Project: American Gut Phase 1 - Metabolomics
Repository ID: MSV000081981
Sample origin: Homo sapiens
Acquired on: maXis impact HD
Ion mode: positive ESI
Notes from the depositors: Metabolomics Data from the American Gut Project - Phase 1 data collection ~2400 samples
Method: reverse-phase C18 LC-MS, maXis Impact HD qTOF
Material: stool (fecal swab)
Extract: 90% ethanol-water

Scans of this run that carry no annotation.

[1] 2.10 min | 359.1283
BEGIN PEAKS
86.0942 54
97.0267 39
121.0625 34
132.1000 85
137.0544 31
153.0456 36
155.0006 56
157.0131 95
159.0473 75
168.0513 77
169.0363 31
181.0968 49
182.1105 50
187.1045 53
188.0724 34
189.0545 34
209.0914 52
229.1592 32
231.0519 37
240.0777 57
241.1014 32
269.0966 208
277.0574 66
285.1020 33
299.1028 32
300.0886 36
311.0640 32
320.1109 48
325.1736 96
329.1132 38
340.1908 58
345.9749 33
350.1194 524
357.0917 33
357.2657 48
359.1280 1000
END PEAKS

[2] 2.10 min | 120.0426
BEGIN PEAKS
78.9832 124
92.0477 137
117.0457 74
118.0648 57
120.0430 1000
END PEAKS

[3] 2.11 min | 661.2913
BEGIN PEAKS
85.0248 119
113.0604 72
127.0393 397
143.0684 1000
145.0467 89
159.0787 78
161.0819 203
162.0818 178
163.0572 169
167.0661 100
179.0870 111
185.0799 208
203.0956 128
221.1065 156
230.1119 72
243.1209 239
244.1300 156
247.1859 86
257.0656 83
261.1297 225
262.9263 75
270.0863 89
279.1433 303
311.0011 75
397.0718 81
419.0533 72
458.1870 72
465.2942 72
499.2584 83
509.2209 83
523.1960 100
558.1943 111
569.0288 78
586.6742 92
600.3164 136
659.3503 89
END PEAKS

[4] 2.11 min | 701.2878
BEGIN PEAKS
107.0487 17
111.0446 21
143.0724 34
170.1072 23
189.0558 28
200.1395 25
204.0887 18
225.2337 24
229.0595 21
249.0713 16
269.0839 24
276.0340 20
279.1371 31
326.1213 26
350.1212 37
359.1243 47
368.2243 18
386.9893 20
405.1341 18
423.1401 42
507.1293 24
521.2292 45
522.2256 36
539.2229 65
540.2335 22
641.2532 20
642.2554 20
644.0099 29
645.0034 18
650.0999 22
683.2868 69
698.3033 31
698.7793 63
699.2766 31
699.7618 17
701.2837 1000
END PEAKS

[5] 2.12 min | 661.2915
BEGIN PEAKS
80.9023 70
85.0268 169
87.0428 40
97.0259 63
101.0567 79
113.0645 40
119.0719 51
143.0684 1000
144.0752 94
145.0508 136
161.0793 231
167.0694 53
173.0807 41
180.0872 34
185.0771 124
197.0713 34
203.0876 72
204.0957 38
206.9391 34
213.0794 33
217.1261 44
243.1237 64
259.0393 33
261.1297 68
262.1402 43
279.1412 268
280.1521 89
359.1010 37
371.1973 52
377.1025 40
382.1581 54
383.1642 43
388.1765 39
563.1758 35
585.2109 48
591.0891 35
END PEAKS

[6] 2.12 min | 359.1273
BEGIN PEAKS
97.0293 141
99.0416 100
126.0451 80
127.0294 90
132.0973 182
136.0764 85
139.0316 82
140.9858 123
157.0142 121
170.0570 82
175.0244 85
181.0935 149
182.9914 131
186.9808 82
189.0067 77
189.0527 111
217.0387 206
227.1102 103
230.0750 134
232.2394 95
241.0374 116
243.1375 85
260.0749 87
260.0991 105
269.0954 319
271.1536 77
275.0743 134
277.0567 108
278.1025 129
317.0861 129
320.1060 98
324.1817 90
339.0991 118
350.1250 1000
351.1263 82
359.1261 990
END PEAKS

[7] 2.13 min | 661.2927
BEGIN PEAKS
85.0262 77
97.0273 142
101.0570 136
111.0436 35
113.0602 31
117.0555 37
119.0676 204
127.0377 163
141.0549 34
143.0676 1000
143.9492 36
145.0552 82
161.0798 213
163.0596 102
167.0686 52
167.1033 37
168.0660 32
185.0792 158
185.1236 37
186.0835 38
203.0921 196
208.0899 34
221.1013 47
241.0068 41
243.1202 100
262.1293 32
278.9507 44
279.1420 311
280.1499 62
300.9892 35
317.1231 40
388.0882 42
389.0514 32
427.1962 35
658.2722 100
659.7451 44
END PEAKS

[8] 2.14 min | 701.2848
BEGIN PEAKS
152.0639 19
229.0665 19
238.1268 30
269.1022 23
270.1045 21
278.0996 35
279.1485 23
294.0814 17
301.1281 30
332.1333 23
348.0631 22
350.1286 37
359.1298 41
360.1407 39
361.1399 40
385.1182 19
421.2098 20
423.1358 28
423.1671 32
426.1712 17
521.2354 35
522.2264 23
539.2356 51
581.2318 20
597.1835 32
622.5217 26
641.2649 44
641.3608 25
642.2650 59
677.1969 26
683.2752 63
684.2982 25
698.3010 65
698.7767 35
699.2705 47
701.2840 1000
END PEAKS

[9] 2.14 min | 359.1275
BEGIN PEAKS
128.9850 48
130.0256 48
132.0993 114
140.0266 52
143.0690 72
149.1033 46
151.0456 49
156.0761 52
157.0193 85
158.0912 48
168.0518 167
170.0516 94
175.0262 48
175.0830 94
177.0156 55
184.0242 49
190.0461 48
196.0520 46
199.0220 63
229.0609 55
239.1454 76
249.0694 52
269.0942 211
271.1691 55
275.0796 54
276.0837 48
281.1549 49
297.1370 48
299.1065 52
321.1297 84
329.1156 87
335.1049 48
350.1200 750
351.1346 51
357.1943 114
359.1270 1000
END PEAKS

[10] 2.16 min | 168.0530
BEGIN PEAKS
84.9585 16
93.0302 12
97.9913 14
104.0289 12
113.0368 14
114.9672 28
115.0051 10
116.9589 12
117.0369 27
123.0358 21
124.0260 28
125.9822 14
126.0073 11
126.0432 104
132.0426 14
133.0330 17
135.0453 21
139.0519 164
143.9911 14
145.0130 35
146.0391 32
148.0564 50
149.0105 13
155.0435 60
155.9705 12
163.0237 31
168.0535 1000
END PEAKS

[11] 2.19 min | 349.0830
BEGIN PEAKS
108.0407 28
113.0059 40
115.0544 41
123.0459 34
129.0639 33
133.0520 32
143.0011 40
157.0655 28
159.0320 29
163.0906 34
164.0263 29
164.9857 29
168.0591 26
168.8883 34
176.0546 43
177.0413 104
196.0769 29
203.0602 60
205.0384 48
206.0125 28
210.0806 30
219.0567 26
221.0681 50
224.2184 36
233.0633 28
243.1095 30
244.1053 29
244.9958 26
247.0843 46
249.0414 60
256.0855 38
291.0749 127
293.0667 156
295.1134 29
343.0752 49
349.0838 1000
END PEAKS

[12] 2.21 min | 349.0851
BEGIN PEAKS
114.0072 34
124.9895 32
157.9999 30
159.0338 70
160.9875 33
168.0676 47
177.0445 31
182.0594 27
186.0943 34
188.0706 55
190.0415 27
194.0885 33
195.0499 40
201.0993 29
203.0583 93
205.0403 30
210.0754 28
214.0753 28
219.0766 29
221.0683 105
227.0843 27
235.1126 29
247.0835 37
267.1021 47
268.1016 27
271.1966 36
291.0670 67
293.0656 55
294.1493 27
309.1852 28
316.6640 32
324.1035 35
347.1167 30
347.1650 50
347.2541 29
349.0886 1000
END PEAKS

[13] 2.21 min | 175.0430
BEGIN PEAKS
95.0161 31
98.0106 24
107.0138 27
118.0835 30
124.0270 29
125.9639 28
126.0432 49
131.8521 17
132.9787 41
133.0327 119
137.0322 29
140.0777 22
142.9951 17
146.0411 239
146.0967 18
150.9890 26
155.0471 60
156.1019 21
156.9589 25
159.0385 33
163.0316 19
170.0439 27
175.0433 1000
END PEAKS

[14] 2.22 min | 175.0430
BEGIN PEAKS
97.0634 21
108.0783 21
118.0102 24
120.0775 31
124.0268 30
126.0415 22
127.0468 19
133.0317 61
142.0341 38
146.0392 263
152.0328 23
155.0444 289
159.0311 21
175.0433 1000
END PEAKS

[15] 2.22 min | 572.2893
BEGIN PEAKS
79.0542 38
85.0238 38
97.0252 39
119.0685 62
131.0652 44
136.0938 55
143.0670 190
144.0782 49
145.1022 38
154.9919 48
159.0220 41
161.0736 72
166.9863 41
212.1278 103
227.1471 39
230.1376 188
231.1405 80
241.1348 48
246.1171 38
248.1483 69
258.1278 180
260.1889 41
262.1148 41
263.1241 38
276.1430 1000
277.1469 82
287.0961 44
294.1497 70
415.7885 45
491.1880 52
554.2835 543
555.2269 65
555.2883 180
564.7342 44
569.2048 39
572.2931 127
END PEAKS

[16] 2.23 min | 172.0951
BEGIN PEAKS
83.0831 125
86.0905 26
121.0462 31
126.0900 639
127.0934 46
128.0020 26
128.9828 23
130.0060 24
131.9289 23
132.0001 38
143.0407 35
154.9553 20
161.0450 22
172.0953 1000
END PEAKS

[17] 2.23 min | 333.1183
BEGIN PEAKS
99.9681 5
104.0528 5
128.0690 7
132.0789 9
148.0624 7
186.1474 18
187.1424 6
204.9848 5
217.1001 6
253.1205 6
274.8804 5
275.0722 5
275.1108 169
276.1114 11
296.1099 6
315.1499 5
331.2214 12
331.2545 6
333.1145 1000
END PEAKS

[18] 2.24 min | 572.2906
BEGIN PEAKS
81.0689 43
85.0282 74
87.0449 44
101.0576 82
127.0341 90
131.0547 43
132.1007 67
139.9613 42
141.0506 66
145.0509 48
162.0759 52
185.0854 78
187.1132 42
210.1115 137
211.1116 62
212.1240 59
229.1522 66
230.1361 205
240.0959 44
248.1283 48
248.1537 47
258.1324 202
259.1348 52
276.1425 1000
277.1420 172
291.0766 46
335.0346 44
447.1157 43
508.2815 55
536.2557 57
554.2824 638
555.2811 159
556.2934 78
569.1909 54
570.7103 67
572.2892 197
END PEAKS

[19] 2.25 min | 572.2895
BEGIN PEAKS
79.0518 52
85.0262 47
97.0280 46
119.0682 58
126.0536 42
128.1023 40
132.1011 48
143.0680 184
161.0711 70
176.9598 37
185.0779 54
197.0148 40
217.1691 41
230.1357 246
239.0860 35
240.1219 43
248.1513 48
258.1069 41
258.1340 143
259.1376 66
276.1454 1000
277.1444 203
336.1268 42
343.1252 40
393.0239 47
414.0920 41
422.1772 44
469.6998 59
509.6108 37
523.2047 36
538.2867 41
554.1163 68
554.2800 591
555.2816 178
569.2372 41
572.2864 94
END PEAKS

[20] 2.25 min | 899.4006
BEGIN PEAKS
85.0246 120
99.0401 106
101.0566 78
113.0586 73
127.0374 181
127.0729 73
129.0513 66
135.0992 140
143.0702 1000
155.0739 60
161.0800 171
162.0831 83
163.0571 91
167.0668 181
183.0893 56
185.0810 274
203.0886 254
221.1016 334
243.1190 143
261.1356 377
262.1322 56
279.1097 63
279.1433 877
280.1487 145
301.1639 56
337.1837 231
338.1944 66
383.1497 95
441.1898 251
442.1964 73
459.1990 60
499.2531 120
500.0732 60
651.2010 63
656.5690 60
706.9528 60
END PEAKS

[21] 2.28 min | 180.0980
BEGIN PEAKS
77.0229 62
94.0626 123
98.9965 60
135.1114 48
136.0737 83
142.1082 112
145.0177 58
158.1148 60
164.0696 39
180.0990 1000
END PEAKS

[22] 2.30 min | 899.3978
BEGIN PEAKS
101.0574 87
111.0435 42
119.0678 92
127.0386 32
129.0536 32
143.0694 1000
144.0713 73
155.0690 23
161.0793 149
167.0682 64
183.0838 94
185.0800 193
185.1170 27
203.0904 109
213.1124 25
221.1023 137
243.1226 102
244.1248 51
261.1327 148
279.1428 686
280.1430 76
281.1475 25
321.0224 23
323.0295 23
323.1359 23
383.1542 34
384.1652 23
403.1692 24
404.1892 23
419.1774 25
441.1987 137
442.1972 56
499.2364 104
500.2419 43
598.6831 24
661.2900 23
END PEAKS

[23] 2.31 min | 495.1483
BEGIN PEAKS
93.0702 49
122.0734 39
130.0751 38
142.0857 41
152.0713 42
169.0910 42
172.1132 32
183.0830 49
191.1087 32
194.1313 48
199.0692 35
207.1074 35
213.0804 33
215.0809 41
220.1344 44
221.1386 39
233.1150 32
241.7468 51
247.0931 36
251.1532 36
267.1334 44
268.0728 46
291.1679 41
334.1303 33
355.0795 46
367.1328 91
375.1556 35
375.1984 136
376.2025 55
384.1414 33
410.1410 44
411.0163 35
472.1380 39
479.1981 33
486.7159 46
495.1482 1000
END PEAKS

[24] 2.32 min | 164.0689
BEGIN PEAKS
84.0765 35
91.0551 38
95.0524 27
105.0459 76
105.9264 37
113.9633 25
122.0625 85
124.0715 51
126.9593 32
136.0736 1000
137.0802 44
138.0900 34
139.0411 33
140.0679 24
140.1003 29
162.0978 29
164.0693 667
END PEAKS

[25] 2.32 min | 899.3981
BEGIN PEAKS
85.0279 45
86.9819 33
97.0308 36
101.0574 60
119.0668 90
127.0382 71
143.0684 1000
144.0726 142
161.0793 215
162.0810 38
167.0692 59
173.0786 46
179.0896 59
183.0856 94
185.0793 374
186.0808 57
187.0827 30
203.0890 118
209.0188 30
221.0995 272
243.1219 118
261.1267 66
263.1113 46
279.1416 739
280.1444 122
293.0780 35
301.1617 32
383.1543 107
401.1860 48
403.1731 63
441.1947 160
442.2092 38
490.0986 34
499.2386 128
512.1360 34
897.0447 33
END PEAKS

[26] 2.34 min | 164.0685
BEGIN PEAKS
110.0567 101
116.9659 38
124.0757 38
136.0734 848
137.0753 87
140.9836 63
144.9886 76
164.0692 1000
END PEAKS

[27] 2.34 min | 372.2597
BEGIN PEAKS
87.0407 57
89.0577 127
90.0521 52
103.0384 66
116.0684 68
128.0675 52
129.0449 61
133.0826 238
135.1045 88
152.0657 66
157.1308 88
169.1305 57
171.0842 98
173.0814 73
177.1119 66
178.1111 50
207.0399 54
215.1371 272
231.1111 57
239.1530 82
253.1181 61
255.1603 109
262.0901 63
284.1806 63
324.1884 129
327.2013 508
328.2029 88
333.0439 50
333.9407 57
348.0056 68
351.1534 88
353.0535 54
355.0909 54
357.2204 61
370.2370 84
372.2568 1000
END PEAKS

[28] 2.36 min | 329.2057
BEGIN PEAKS
87.0428 23
89.0581 1000
90.0613 59
133.0842 984
134.0875 86
177.1104 375
178.1138 53
195.1216 26
221.1366 79
239.1475 80
283.1729 64
327.1999 937
329.2032 31
END PEAKS

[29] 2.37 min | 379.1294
BEGIN PEAKS
189.0418 20
233.0694 38
277.0938 50
319.1359 199
320.1363 36
377.1407 1000
379.1314 405
END PEAKS

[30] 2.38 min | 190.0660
BEGIN PEAKS
84.9542 12
99.8727 10
103.0377 8
113.0956 14
114.9483 9
114.9639 9
115.0060 15
117.0377 20
121.9632 8
126.0425 89
127.0095 14
128.0190 9
129.8831 16
130.0667 13
130.9980 7
136.9428 11
137.0089 11
137.9641 14
139.0500 138
145.0174 42
146.0405 26
148.0575 32
149.9643 9
152.0596 36
154.0506 18
159.0269 14
159.0492 16
160.9738 9
161.0638 356
162.0733 14
163.0275 9
168.0535 72
171.0318 13
177.0410 24
180.9811 10
190.0662 1000
END PEAKS

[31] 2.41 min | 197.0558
BEGIN PEAKS
89.0581 15
95.0494 14
98.0090 10
102.0146 18
110.9742 13
113.9419 13
115.0033 26
126.0415 72
132.9595 16
133.0280 36
138.0285 14
139.0532 44
140.0230 12
145.0188 12
146.0393 140
148.0531 36
155.0258 17
155.0418 14
159.0469 33
163.0205 12
165.0185 18
168.0524 316
169.0545 39
177.0408 21
197.0564 1000
END PEAKS

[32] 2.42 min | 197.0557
BEGIN PEAKS
84.0786 24
89.0625 40
94.0709 29
95.0249 42
98.0137 53
110.0703 31
114.9467 31
114.9971 26
117.0354 26
123.0221 31
124.0331 40
126.0441 137
126.9557 23
133.0368 40
137.0944 23
139.0506 133
142.9652 34
146.0438 65
148.0570 66
152.1389 44
153.0934 28
161.9917 24
167.9597 20
168.0248 43
168.0541 645
168.0947 30
168.1977 44
169.0491 37
174.9713 34
175.0670 36
177.0081 22
177.8641 19
178.0506 31
178.9845 32
179.0664 20
197.0558 1000
END PEAKS

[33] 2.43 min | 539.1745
BEGIN PEAKS
116.0669 36
163.1070 34
166.0609 39
171.0580 32
192.0695 30
194.1197 34
213.0297 35
221.0862 64
227.0309 31
231.0661 32
241.1235 35
249.0527 31
249.1471 40
269.0463 31
277.1733 32
279.0709 39
282.1124 35
285.1588 31
309.1278 41
313.0960 31
327.1956 31
360.1786 34
365.1059 33
371.1730 41
388.1620 38
391.1967 31
419.2271 149
437.2346 49
438.2302 67
442.1484 31
457.0349 39
485.1891 36
523.2473 35
536.2313 36
537.2704 35
539.1746 1000
END PEAKS

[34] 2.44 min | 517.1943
BEGIN PEAKS
142.0840 46
156.0779 63
173.1202 41
175.0814 41
177.1104 39
186.1225 38
187.1411 57
192.2459 166
200.1437 57
203.1028 52
211.0883 55
211.1329 43
213.0941 95
213.9644 54
217.1143 46
231.1111 50
240.0825 47
241.1257 41
243.1378 69
255.1216 58
262.1056 55
278.1164 39
284.0613 44
286.1562 44
388.1579 68
408.7152 50
413.8050 43
416.1522 47
416.2530 39
437.2343 1000
438.2390 172
439.2404 58
447.1898 39
457.0539 39
515.1747 60
515.2266 55
END PEAKS

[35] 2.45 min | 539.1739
BEGIN PEAKS
106.0457 37
121.0982 33
161.1367 37
169.0963 46
180.0822 32
182.0829 32
206.1099 45
209.1317 38
215.1301 40
217.1510 32
238.1461 41
246.0787 37
265.1034 38
287.1482 52
291.0579 38
298.1786 38
300.0975 45
322.1354 36
371.1614 54
373.0658 35
377.1393 44
387.2523 33
388.1508 50
401.0790 35
419.2267 137
420.2282 47
437.2385 52
448.1737 35
455.3208 54
502.5875 41
523.2361 60
536.0834 50
537.1745 41
537.2115 88
537.2553 49
539.1742 1000
END PEAKS

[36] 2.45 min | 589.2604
BEGIN PEAKS
86.0922 102
116.0669 112
133.0834 105
133.9668 109
167.0685 126
169.1003 102
186.1183 109
196.1105 102
204.0678 109
230.1196 88
243.1200 92
263.0668 109
288.9116 99
290.2059 88
304.1485 92
335.0473 92
348.1028 92
371.2373 170
393.2050 112
395.1299 122
396.1620 116
413.9630 105
415.1814 102
427.1560 99
428.1482 92
437.2031 99
437.2351 316
455.1748 129
461.2122 109
473.1254 102
484.7306 112
538.0895 99
587.2087 129
587.3082 99
587.7227 95
589.2557 1000
END PEAKS

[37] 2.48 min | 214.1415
BEGIN PEAKS
89.0564 83
105.0691 38
113.1341 30
114.0859 35
124.0737 192
125.0725 44
138.0313 368
138.0894 371
139.0811 45
145.0886 59
147.0352 276
147.1035 40
147.9922 30
148.0458 43
150.1209 68
160.0409 226
160.9859 95
161.0534 30
168.1029 33
178.1227 114
179.1093 63
182.0584 73
184.0563 46
187.0093 30
191.0625 159
196.1356 69
197.0697 39
204.0159 36
204.0629 83
205.0162 304
206.0108 38
211.0424 45
211.8071 33
212.0804 45
214.1424 1000
END PEAKS

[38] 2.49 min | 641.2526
BEGIN PEAKS
89.0579 196
133.0846 266
134.0878 21
156.0092 122
177.1110 138
178.1153 20
221.1361 30
271.0303 161
371.2272 1000
372.2308 153
373.2327 30
END PEAKS

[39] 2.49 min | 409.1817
BEGIN PEAKS
349.1823 171
350.1884 29
407.1881 1000
409.1830 583
END PEAKS

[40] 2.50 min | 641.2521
BEGIN PEAKS
89.0581 149
133.0842 241
156.0094 115
177.1109 126
221.1362 30
271.0314 124
283.1756 23
327.2006 24
371.2266 1000
372.2297 147
373.2308 25
END PEAKS
